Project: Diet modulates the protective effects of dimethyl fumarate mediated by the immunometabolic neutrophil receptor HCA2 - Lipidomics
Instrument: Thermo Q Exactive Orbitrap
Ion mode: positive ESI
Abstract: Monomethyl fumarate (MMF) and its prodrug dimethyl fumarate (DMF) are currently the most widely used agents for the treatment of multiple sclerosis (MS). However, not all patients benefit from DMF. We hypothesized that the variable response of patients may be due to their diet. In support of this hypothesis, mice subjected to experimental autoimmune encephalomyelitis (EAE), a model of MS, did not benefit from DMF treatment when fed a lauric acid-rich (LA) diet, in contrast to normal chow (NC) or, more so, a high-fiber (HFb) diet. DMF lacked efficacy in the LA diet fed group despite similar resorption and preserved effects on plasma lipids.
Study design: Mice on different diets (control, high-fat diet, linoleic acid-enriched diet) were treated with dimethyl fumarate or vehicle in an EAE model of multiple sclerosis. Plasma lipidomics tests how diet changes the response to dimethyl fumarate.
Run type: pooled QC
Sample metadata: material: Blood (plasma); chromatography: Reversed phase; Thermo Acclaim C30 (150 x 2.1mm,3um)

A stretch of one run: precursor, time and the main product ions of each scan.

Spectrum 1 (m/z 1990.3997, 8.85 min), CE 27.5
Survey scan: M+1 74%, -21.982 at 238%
<mz>146.9818 184.0737 184.2702 198.0893 224.4244 267.8117 436.2493 489.2358 559.6003 575.2057 621.4879 622.4941 647.5046 648.5118 745.4824 771.4933 798.5713 804.5549</mz>
<abundance>0.14 0.18 0.04 0.11 0.04 0.05 0.06 0.06 0.06 0.05 1.00 0.16 0.26 0.07 0.35 0.08 0.06 0.43</abundance>

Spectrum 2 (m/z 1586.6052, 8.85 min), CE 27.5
<mz>146.9822 198.0898 313.2739 489.2411 599.5025 621.4874 622.4911 745.4805 746.4828 804.5555</mz>
<abundance>0.21 0.04 0.05 0.03 0.08 1.00 0.11 0.32 0.04 0.22</abundance>

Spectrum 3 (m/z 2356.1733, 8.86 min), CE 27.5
<mz>184.0739 185.0768 198.0894 599.5092 621.4894 622.4933 745.4864 782.5775 783.5678 804.5525 1841.8113</mz>
<abundance>1.00 0.06 0.03 0.03 0.25 0.05 0.10 0.06 0.04 0.11 0.03</abundance>

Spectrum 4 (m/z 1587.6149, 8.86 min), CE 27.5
<mz>146.9822 184.0739 198.0895 313.2759 489.2389 599.5056 600.5079 621.4872 622.4901 623.4924 745.4805 746.4847 804.5539 805.5582</mz>
<abundance>0.31 0.33 0.07 0.06 0.04 0.09 0.06 1.00 0.74 0.07 0.35 0.28 0.22 0.22</abundance>

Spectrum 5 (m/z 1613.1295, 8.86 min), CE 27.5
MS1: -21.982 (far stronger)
<mz>126.5269 141.4866 146.9823 151.3132 168.8477 178.1109 180.3870 182.8418 184.0741 198.0896 621.4869 622.4951 647.5002 648.5062 745.4854 771.5035 772.5021 804.5565 1121.2465 1226.8628</mz>
<abundance>0.06 0.06 0.50 0.07 0.07 0.07 0.08 0.07 0.58 0.11 1.00 0.60 0.80 0.71 0.34 0.19 0.23 0.21 0.12 0.16</abundance>

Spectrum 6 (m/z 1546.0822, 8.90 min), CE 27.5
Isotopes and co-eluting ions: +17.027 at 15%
<mz>125.0003 184.0739 621.4878 782.5809</mz>
<abundance>0.03 1.00 0.13 0.03</abundance>

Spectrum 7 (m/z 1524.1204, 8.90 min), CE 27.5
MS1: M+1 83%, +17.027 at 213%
<mz>125.0002 184.0740</mz>
<abundance>0.03 1.00</abundance>

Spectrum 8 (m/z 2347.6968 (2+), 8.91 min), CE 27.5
<mz>340.2426 378.8305 498.0288 621.4907 622.4891 745.4841 746.4876 758.5797 782.5710 783.5763 784.5740 796.5936 804.5557 805.5577 946.1086 1564.1254 1565.1416 1566.1666 3398.6738 4656.6401</mz>
<abundance>0.03 0.03 0.04 0.17 0.08 0.11 0.04 0.04 1.00 0.60 0.05 0.05 0.19 0.08 0.04 0.15 0.16 0.05 0.05 0.06</abundance>

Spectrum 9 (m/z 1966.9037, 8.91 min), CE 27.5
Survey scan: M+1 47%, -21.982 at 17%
<mz>146.9821 184.0739 185.0773 198.0892 599.5067 621.4869 622.4897 745.4797 746.4795 782.5760 804.5539 805.5585</mz>
<abundance>0.11 1.00 0.03 0.06 0.05 0.51 0.18 0.25 0.09 0.06 0.21 0.09</abundance>

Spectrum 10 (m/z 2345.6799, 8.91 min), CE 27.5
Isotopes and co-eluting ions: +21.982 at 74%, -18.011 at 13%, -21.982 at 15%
<mz>184.0739 198.0902 597.4843 621.4872 622.4926 647.5109 745.4860 782.5720 804.5587 805.5593</mz>
<abundance>1.00 0.05 0.04 0.20 0.08 0.04 0.08 0.09 0.08 0.05</abundance>

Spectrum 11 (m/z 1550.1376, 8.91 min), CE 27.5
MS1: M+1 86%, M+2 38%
<mz>124.9996 184.0739</mz>
<abundance>0.03 1.00</abundance>

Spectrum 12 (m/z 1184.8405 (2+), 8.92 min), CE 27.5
<mz>184.0743 312.8638 358.5865 473.8310 621.4901 727.3202 745.4814 796.2990 804.5582 1039.1321 1479.0042 1785.3788</mz>
<abundance>1.00 0.13 0.18 0.18 0.36 0.15 0.27 0.17 0.26 0.17 0.21 0.18</abundance>

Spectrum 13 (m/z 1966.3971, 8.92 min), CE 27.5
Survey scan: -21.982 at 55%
<mz>146.9823 184.0738 185.0775 198.0893 222.9384 313.2753 507.3621 579.4269 598.6473 599.5059 621.4879 622.4900 647.5079 745.4788 746.4866 747.4875 782.5799 804.5540 805.5649</mz>
<abundance>0.16 1.00 0.03 0.13 0.04 0.04 0.03 0.03 0.04 0.07 0.71 0.20 0.07 0.29 0.09 0.05 0.05 0.29 0.09</abundance>

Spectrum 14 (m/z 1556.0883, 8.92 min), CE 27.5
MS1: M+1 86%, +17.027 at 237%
<mz>125.0002 184.0739 346.4423 548.8327 652.1296 732.5577</mz>
<abundance>0.03 1.00 0.04 0.04 0.04 0.04</abundance>

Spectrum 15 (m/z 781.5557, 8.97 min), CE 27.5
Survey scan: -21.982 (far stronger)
<mz>86.0967 91.9499 146.9822 184.0740 576.5087 597.4893 598.4906 722.4855</mz>
<abundance>0.21 0.05 0.54 1.00 0.10 0.03 0.22 0.05</abundance>

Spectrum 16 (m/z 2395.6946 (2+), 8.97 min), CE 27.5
<mz>342.2253 507.5388 529.8387 597.4882 621.4883 622.4935 647.5023 648.5112 721.4800 745.4799 746.4866 771.4960 772.5016 780.5594 796.7518 804.5557 805.5480 830.5687 831.5666 836.7612 1700.6541</mz>
<abundance>0.07 0.12 0.09 0.16 0.83 0.33 1.00 0.32 0.17 0.54 0.25 0.61 0.21 0.25 0.09 0.77 0.37 0.83 0.24 0.11 0.11</abundance>

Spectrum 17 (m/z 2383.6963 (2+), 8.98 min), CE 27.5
<mz>342.2234 466.2427 597.4833 598.4937 621.4863 622.4919 623.4963 647.5027 648.5022 721.4824 745.4792 746.4884 771.4953 772.4999 780.5554 781.5615 782.5654 796.5844 804.5534 805.5577 806.5610 830.5698 831.5731 832.5897 1012.7367 1657.7570 3149.5723 4182.8418</mz>
<abundance>0.06 0.06 0.30 0.14 0.67 0.19 0.08 0.79 0.29 0.32 0.50 0.18 0.60 0.22 0.61 0.21 0.11 0.07 0.81 0.36 0.07 1.00 0.34 0.07 0.08 0.07 0.09 0.08</abundance>

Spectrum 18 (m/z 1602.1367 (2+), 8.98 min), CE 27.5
<mz>526.3337 597.4940 621.4913 622.4852 623.4950 647.5074 648.5140 676.0225 745.4852 746.4928 771.4991 782.5745 804.5567 820.5969 830.5764 831.5795 1318.1412 1607.9987</mz>
<abundance>0.27 0.23 0.38 0.31 0.23 1.00 0.25 0.19 0.31 0.25 0.59 0.40 0.44 0.30 0.53 0.39 0.23 0.25</abundance>

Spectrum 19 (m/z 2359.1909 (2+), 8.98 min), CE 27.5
<mz>489.2407 575.5064 597.4882 598.4902 599.5035 621.4875 622.4889 647.5034 648.5045 674.0097 721.4797 722.4846 745.4797 746.4835 771.4982 772.5011 780.5544 780.6926 781.5569 782.5680 804.5557 805.5587 806.5549 830.5653 831.5749 832.5707 1588.1532 3062.2700</mz>
<abundance>0.06 0.13 0.65 0.25 0.10 0.63 0.26 0.59 0.18 0.05 0.63 0.22 0.45 0.27 0.42 0.12 1.00 0.07 0.42 0.14 0.68 0.22 0.07 0.61 0.30 0.06 0.06 0.05</abundance>

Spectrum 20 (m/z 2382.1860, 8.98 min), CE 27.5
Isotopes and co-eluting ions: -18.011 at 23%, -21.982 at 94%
<mz>171.8895 184.0742 198.0893 202.2484 208.6269 256.4030 423.1424 621.4851 647.5058 936.7966 1007.4249 1462.8763 1878.7745</mz>
<abundance>0.15 1.00 0.20 0.14 0.16 0.14 0.16 0.43 0.23 0.23 0.21 0.26 0.25</abundance>

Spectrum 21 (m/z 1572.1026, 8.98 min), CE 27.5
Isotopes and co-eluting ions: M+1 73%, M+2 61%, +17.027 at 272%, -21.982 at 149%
<mz>124.9999 184.0739 185.0773 186.0784 647.4982 733.9835 782.5861 840.1867</mz>
<abundance>0.04 1.00 0.09 0.05 0.04 0.03 0.03 0.03</abundance>

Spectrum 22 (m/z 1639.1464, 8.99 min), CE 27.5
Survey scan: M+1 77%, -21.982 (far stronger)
<mz>131.6662 146.9818 161.4764 184.0744 189.1967 192.9213 242.1885 242.3354 532.9440 592.2944 647.5054 648.5082 711.3304 749.4453</mz>
<abundance>0.13 0.24 0.14 0.30 0.14 0.14 0.17 0.17 0.19 0.21 1.00 0.34 0.24 0.22</abundance>

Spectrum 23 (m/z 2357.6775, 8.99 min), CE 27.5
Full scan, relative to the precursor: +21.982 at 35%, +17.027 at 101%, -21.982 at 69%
<mz>176.5765 181.4214 184.0740 185.0768 198.0888 232.2351 294.8642 300.8264 399.4171 575.5054 597.4877 598.5037 621.4890 622.4874 647.5066 648.5158 721.4766 745.4812 780.5523 804.5599 1052.9930 1602.0034</mz>
<abundance>0.05 0.05 1.00 0.12 0.11 0.07 0.07 0.06 0.07 0.09 0.22 0.08 0.31 0.09 0.20 0.09 0.16 0.15 0.20 0.17 0.09 0.13</abundance>

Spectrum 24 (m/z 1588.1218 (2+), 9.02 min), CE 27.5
<mz>256.7590 272.3896 347.6639 575.5170 597.4869 647.5051 721.4831 771.4978 780.5552 830.5701 1684.5406</mz>
<abundance>0.12 0.14 0.13 0.17 0.75 1.00 0.58 0.54 0.71 0.63 0.22</abundance>

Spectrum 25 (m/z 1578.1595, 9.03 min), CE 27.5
<mz>184.0739 198.0892 435.3934 439.7619 502.3332 507.3643 507.4336 672.5953 806.3051</mz>
<abundance>1.00 0.04 0.03 0.03 0.04 0.04 0.04 0.04 0.03</abundance>

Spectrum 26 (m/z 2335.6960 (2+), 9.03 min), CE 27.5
<mz>393.9828 575.5089 597.4866 598.4918 621.4846 647.5000 694.3636 721.4827 722.4923 745.4836 758.5735 780.5556 781.5634 804.5513 830.5590 1226.0333 1226.3257 1236.7809 2293.6921 4336.6836</mz>
<abundance>0.13 0.16 0.62 0.38 0.16 0.22 0.15 0.66 0.25 0.16 0.19 1.00 0.68 0.21 0.24 0.17 0.15 0.14 0.21 0.19</abundance>

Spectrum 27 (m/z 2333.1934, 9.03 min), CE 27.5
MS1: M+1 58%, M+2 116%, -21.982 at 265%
<mz>166.7218 171.2176 184.0739 215.4967 235.5550 284.6301 299.2381 532.3038 574.5879 721.4839 1092.1165</mz>
<abundance>0.10 0.08 1.00 0.10 0.12 0.13 0.11 0.17 0.15 0.18 0.15</abundance>

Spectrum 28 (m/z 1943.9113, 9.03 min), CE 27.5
<mz>146.9823 184.0740 198.0891 264.2544 346.5793 388.0410 441.3824 575.5059 576.5063 597.4888 598.4900 599.4974 621.4913 647.5035 648.5075 721.4771 722.4877 770.2931 772.4865 780.5570 781.5582 830.5718 1721.1162</mz>
<abundance>0.30 1.00 0.10 0.04 0.04 0.05 0.04 0.13 0.09 0.41 0.28 0.06 0.06 0.17 0.08 0.28 0.11 0.05 0.04 0.29 0.09 0.07 0.06</abundance>

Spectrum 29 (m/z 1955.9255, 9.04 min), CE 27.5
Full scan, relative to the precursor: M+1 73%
<mz>146.9819 150.2540 162.2909 184.0737 330.8460 434.4532 597.4857 647.5004 683.3879 747.5077 780.5609 821.9261 1220.3251 1746.5972</mz>
<abundance>0.38 0.12 0.13 1.00 0.22 0.19 0.29 0.45 0.29 0.24 0.31 0.22 0.24 0.29</abundance>

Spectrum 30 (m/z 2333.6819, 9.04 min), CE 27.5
<mz>184.0740 197.7641 208.4799 228.7630 597.4915 682.5378 698.7542 721.4825 780.5638 826.4418 1224.4172 1321.5376 1818.6766</mz>
<abundance>1.00 0.10 0.11 0.10 0.23 0.14 0.15 0.27 0.29 0.13 0.17 0.22 0.17</abundance>

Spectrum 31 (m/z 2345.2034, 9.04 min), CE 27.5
<mz>184.0738 218.6280 221.4726 278.0229 282.4582 283.7472 412.1498 443.8609 512.5640 597.4915 1397.4594 1870.4335</mz>
<abundance>1.00 0.21 0.21 0.22 0.23 0.30 0.30 0.28 0.29 0.39 0.35 0.41</abundance>

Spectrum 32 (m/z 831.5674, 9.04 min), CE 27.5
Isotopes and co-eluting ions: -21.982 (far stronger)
<mz>86.0968 91.9522 146.9824 184.0741 227.9805 415.9533 537.9460 647.5101 648.5087</mz>
<abundance>0.41 0.88 0.63 1.00 0.09 0.10 0.10 0.11 0.77</abundance>

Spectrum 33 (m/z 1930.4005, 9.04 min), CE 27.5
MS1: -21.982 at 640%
<mz>146.9819 167.0017 184.0739 198.0894 223.5942 294.3987 299.7008 429.6716 486.6967 575.5073 597.4886 598.4913 621.4877 721.4816 722.4815 758.5671 780.5500 781.5606 1055.5754 1111.0477</mz>
<abundance>0.68 0.08 1.00 0.24 0.09 0.10 0.10 0.13 0.13 0.30 1.00 0.28 0.41 0.49 0.16 0.18 0.56 0.30 0.15 0.16</abundance>

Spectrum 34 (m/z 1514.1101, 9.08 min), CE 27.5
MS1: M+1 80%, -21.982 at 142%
<mz>110.3855 125.0005 184.0738 693.8186</mz>
<abundance>0.05 0.07 1.00 0.07</abundance>

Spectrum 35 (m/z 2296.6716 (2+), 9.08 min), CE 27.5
<mz>575.5068 597.4874 598.4905 721.4804 722.4814 758.5801 772.5833 780.5538 781.5565 1538.1257 1539.1075</mz>
<abundance>0.11 0.57 0.12 0.55 0.11 0.03 0.04 1.00 0.22 0.11 0.06</abundance>

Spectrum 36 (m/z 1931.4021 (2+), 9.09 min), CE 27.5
<mz>271.8175 374.2764 502.3334 516.7620 575.5042 576.5091 597.4872 598.4886 623.5060 624.5118 721.4805 722.4836 723.4940 747.4938 748.4977 758.5737 759.5851 773.5950 780.5530 781.5579 782.5612 806.5619 807.5764 950.7625 982.3196 1485.2448 1538.1101 1903.8862</mz>
<abundance>0.03 0.04 0.06 0.04 0.17 0.07 0.73 0.27 0.14 0.07 0.57 0.22 0.07 0.11 0.06 0.09 0.05 0.05 1.00 0.39 0.08 0.20 0.08 0.05 0.05 0.05 0.05 0.05</abundance>

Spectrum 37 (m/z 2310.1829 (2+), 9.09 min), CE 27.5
<mz>575.5081 576.5099 597.4880 598.4901 599.5041 615.6429 621.4910 623.5012 624.5124 721.4795 722.4849 723.5049 747.4991 749.3317 758.5691 759.5745 772.5967 780.5544 781.5563 782.5591 804.5568 805.5626 806.5692 807.5580 880.2641 1538.0989 1854.8202 4609.8604</mz>
<abundance>0.12 0.09 0.54 0.22 0.06 0.04 0.04 0.07 0.03 0.56 0.22 0.03 0.08 0.03 0.05 0.06 0.04 1.00 0.43 0.09 0.04 0.05 0.15 0.04 0.04 0.09 0.04 0.05</abundance>

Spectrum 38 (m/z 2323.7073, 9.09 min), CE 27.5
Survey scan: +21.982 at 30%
<mz>184.0739 198.0890 238.7095 372.7880 399.1921 575.5093 576.5109 597.4883 598.4911 599.4936 623.5023 721.4813 722.4860 723.4810 747.5062 758.5734 780.5539 781.5583 782.5640 806.5761 1136.9833</mz>
<abundance>1.00 0.09 0.03 0.03 0.03 0.09 0.04 0.30 0.18 0.06 0.05 0.25 0.08 0.06 0.04 0.10 0.23 0.18 0.05 0.06 0.04</abundance>

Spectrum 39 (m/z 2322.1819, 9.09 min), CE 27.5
<mz>166.2131 184.0739 198.0893 298.7760 575.5074 576.5112 597.4870 598.4869 622.4936 623.4993 647.5079 648.5121 715.7339 721.4822 722.4903 747.5048 771.5029 780.5568 781.5551 782.5577 806.5688 830.5739</mz>
<abundance>0.05 0.89 0.23 0.06 0.25 0.10 1.00 0.36 0.09 0.20 0.25 0.08 0.08 0.72 0.20 0.10 0.09 0.78 0.39 0.09 0.16 0.10</abundance>

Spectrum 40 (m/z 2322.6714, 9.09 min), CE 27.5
<mz>162.3250 174.5604 184.0739 198.0727 198.0892 385.2474 465.2378 575.5083 597.4847 598.4909 623.5052 647.5028 721.4800 722.4882 747.4964 780.5507 781.5538 782.5555 806.5670 1418.0762</mz>
<abundance>0.04 0.04 0.87 0.04 0.18 0.06 0.07 0.25 1.00 0.39 0.21 0.12 0.66 0.17 0.12 0.70 0.45 0.07 0.11 0.09</abundance>

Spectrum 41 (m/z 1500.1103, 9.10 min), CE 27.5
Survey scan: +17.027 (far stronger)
<mz>119.4863 184.0740 185.0778 212.5508 237.6064 255.6355 357.4739</mz>
<abundance>0.03 1.00 0.06 0.03 0.04 0.04 0.03</abundance>

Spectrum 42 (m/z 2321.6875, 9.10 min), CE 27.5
<mz>163.0650 184.0740 198.0891 231.2337 239.2347 256.3890 260.6531 358.8687 376.0081 385.2887 575.5090 597.4889 598.4952 623.5072 647.5040 721.4831 722.4896 780.5502 806.5691 830.5817 1443.3519 2162.9365 2289.4260</mz>
<abundance>0.06 0.70 0.19 0.07 0.08 0.07 0.07 0.08 0.09 0.07 0.19 1.00 0.26 0.15 0.21 0.58 0.19 0.74 0.15 0.12 0.11 0.11 0.12</abundance>

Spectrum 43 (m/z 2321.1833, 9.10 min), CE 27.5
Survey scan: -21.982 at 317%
<mz>159.0061 176.6717 184.0741 198.0900 307.2805 345.0737 387.0783 397.9011 440.7407 487.4498 491.4734 567.3677 575.5038 597.4879 598.5006 621.4875 647.5080 721.4809 771.5003 780.5491 929.1978 1316.4447 1384.9698 1633.8920 1834.3680 1880.6891</mz>
<abundance>0.11 0.11 0.90 0.26 0.14 0.16 0.15 0.14 0.15 0.14 0.14 0.15 0.33 1.00 0.16 0.20 0.17 0.36 0.21 0.76 0.17 0.19 0.19 0.18 0.18 0.19</abundance>

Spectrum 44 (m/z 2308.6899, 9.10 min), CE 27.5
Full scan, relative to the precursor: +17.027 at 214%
<mz>174.9476 184.0739 185.0757 198.0897 207.1011 234.4972 284.6621 478.3330 502.2646 502.3318 527.2587 574.5705 575.5076 576.5052 597.4869 598.4919 621.4897 721.4815 722.4889 745.4857 780.5503 781.5587 804.5524 1523.3612 1531.0162 2077.0330</mz>
<abundance>0.08 1.00 0.09 0.29 0.09 0.08 0.10 0.14 0.11 0.19 0.12 0.12 0.39 0.16 0.98 0.29 0.28 0.71 0.19 0.17 0.99 0.20 0.18 0.14 0.15 0.15</abundance>

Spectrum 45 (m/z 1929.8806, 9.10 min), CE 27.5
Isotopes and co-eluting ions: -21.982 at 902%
<mz>146.9823 184.0741 198.0895 502.3308 503.3366 575.5069 597.4871 598.4832 599.7321 621.4842 712.7859 721.4784 745.4884 758.5723 780.5524 1001.4182</mz>
<abundance>0.52 0.44 0.23 0.20 0.14 0.31 1.00 0.16 0.10 0.23 0.09 0.62 0.15 0.12 0.71 0.11</abundance>

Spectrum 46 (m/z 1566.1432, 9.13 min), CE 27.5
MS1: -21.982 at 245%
<mz>184.0740</mz>
<abundance>1.00</abundance>

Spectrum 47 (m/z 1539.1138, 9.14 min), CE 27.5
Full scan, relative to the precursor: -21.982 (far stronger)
<mz>146.9823 184.0739 198.0897 465.2399 575.5054 576.5087 597.4871 598.4903 721.4804 722.4836 780.5541 781.5570</mz>
<abundance>0.97 0.39 0.12 0.06 0.26 0.14 1.00 0.55 0.51 0.28 0.45 0.29</abundance>

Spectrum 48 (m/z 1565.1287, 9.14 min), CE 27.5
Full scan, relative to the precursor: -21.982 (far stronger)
<mz>124.9999 146.9823 184.0739 185.0768 198.0901 575.5021 597.4879 598.4922 623.5031 624.5068 721.4802 722.4890 747.4937 780.5505 806.5693 807.5690</mz>
<abundance>0.03 0.16 1.00 0.04 0.05 0.06 0.12 0.06 0.11 0.06 0.05 0.03 0.04 0.04 0.04 0.05</abundance>

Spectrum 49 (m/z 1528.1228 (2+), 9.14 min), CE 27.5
<mz>478.3297 479.3347 502.3309 503.3352 575.5062 576.5087 597.4867 598.4905 721.4800 722.4843 723.4859 758.5728 759.5738 760.5762 770.5707 772.5896 780.5527 781.5561 782.5532 1020.7170 1021.2224 1037.7896 1148.3411 1148.8400 1149.3451 1517.1215 1528.1134 1539.1156</mz>
<abundance>0.31 0.09 0.57 0.14 0.26 0.08 0.76 0.34 0.73 0.26 0.05 0.45 0.19 0.05 0.06 0.05 1.00 0.48 0.05 0.07 0.05 0.04 0.06 0.26 0.14 0.06 0.24 0.06</abundance>

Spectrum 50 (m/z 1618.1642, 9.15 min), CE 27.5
<mz>125.0000 184.0740 185.0776</mz>
<abundance>0.04 1.00 0.05</abundance>

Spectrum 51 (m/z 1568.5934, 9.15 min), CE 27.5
<mz>184.0740 185.0774 784.5873</mz>
<abundance>1.00 0.05 0.03</abundance>
